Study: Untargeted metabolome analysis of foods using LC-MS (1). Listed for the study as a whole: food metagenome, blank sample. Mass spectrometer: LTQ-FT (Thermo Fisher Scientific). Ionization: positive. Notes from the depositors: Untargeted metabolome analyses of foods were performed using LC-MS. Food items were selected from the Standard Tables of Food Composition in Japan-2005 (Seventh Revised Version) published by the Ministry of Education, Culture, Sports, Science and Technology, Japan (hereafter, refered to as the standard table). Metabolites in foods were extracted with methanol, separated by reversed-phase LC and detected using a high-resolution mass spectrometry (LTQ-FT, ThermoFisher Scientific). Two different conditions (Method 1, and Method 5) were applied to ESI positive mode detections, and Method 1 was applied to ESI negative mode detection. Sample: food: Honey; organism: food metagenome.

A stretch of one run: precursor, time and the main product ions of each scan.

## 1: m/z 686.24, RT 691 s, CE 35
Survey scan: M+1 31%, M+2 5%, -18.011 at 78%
(326.217,1000)
(451.060,178)
(488.662,391)
(505.329,285)
(506.314,326)
(515.218,606)
(522.331,483)
(523.491,432)
(668.351,435)

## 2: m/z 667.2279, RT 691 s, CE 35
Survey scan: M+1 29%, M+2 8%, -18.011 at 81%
(341.224,107)
(432.161,177)
(548.106,133)
(650.434,1000)

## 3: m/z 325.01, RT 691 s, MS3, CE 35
(126.941,285)
(144.654,404)
(162.851,1000)
(252.591,51)
(270.179,83)
(270.965,861)
(288.826,536)
(289.439,46)

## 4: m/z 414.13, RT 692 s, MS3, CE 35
(145.151,239)
(156.121,241)
(233.939,346)
(252.187,1000)
(258.938,293)
(273.849,132)
(325.189,99)
(348.605,141)
(360.393,317)
(378.213,462)
(396.071,879)

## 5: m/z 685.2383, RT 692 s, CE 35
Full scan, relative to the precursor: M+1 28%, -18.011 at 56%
(324.902,464)
(342.231,161)
(343.180,80)
(450.919,68)
(485.728,311)
(486.798,841)
(503.925,111)
(505.310,116)
(522.252,336)
(523.183,106)
(648.611,585)
(649.450,241)
(666.485,1000)
(667.450,296)

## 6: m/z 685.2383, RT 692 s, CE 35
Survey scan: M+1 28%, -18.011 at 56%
(325.384,317)
(342.414,292)
(379.080,171)
(433.044,148)
(486.274,235)
(487.837,227)
(522.525,169)
(637.565,169)
(648.831,282)
(649.593,415)
(650.384,344)
(666.627,354)
(667.279,928)
(668.098,1000)

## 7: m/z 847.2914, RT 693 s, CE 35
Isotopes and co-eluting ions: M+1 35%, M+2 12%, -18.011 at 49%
(596.164,89)
(684.324,141)
(747.613,83)
(830.410,59)
(834.109,1000)

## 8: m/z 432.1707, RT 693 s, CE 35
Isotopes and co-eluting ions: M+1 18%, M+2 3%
(144.916,26)
(162.797,133)
(252.015,40)
(269.956,45)
(271.035,86)
(288.859,131)
(306.779,41)
(325.018,1000)
(342.803,82)
(414.196,251)

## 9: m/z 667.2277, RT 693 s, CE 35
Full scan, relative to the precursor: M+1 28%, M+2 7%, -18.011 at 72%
(326.055,91)
(341.050,113)
(419.159,41)
(477.921,25)
(487.825,228)
(488.522,147)
(522.536,116)
(649.170,1000)
(650.403,848)

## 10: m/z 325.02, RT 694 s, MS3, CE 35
(114.846,23)
(127.006,96)
(144.944,292)
(162.948,1000)
(223.206,33)
(247.175,75)
(270.937,667)
(288.825,377)
(307.090,54)

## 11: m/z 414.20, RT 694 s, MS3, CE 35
(132.317,64)
(144.702,64)
(162.798,119)
(215.891,27)
(234.241,97)
(252.007,327)
(258.909,46)
(274.799,110)
(294.082,38)
(324.083,53)
(325.251,224)
(348.297,30)
(396.125,1000)
(397.454,88)

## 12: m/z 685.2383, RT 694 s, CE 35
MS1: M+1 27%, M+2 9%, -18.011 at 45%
(248.745,39)
(360.342,83)
(440.092,111)
(488.176,85)
(505.208,43)
(506.257,68)
(524.207,423)
(598.712,51)
(651.573,63)
(667.557,698)
(668.338,1000)
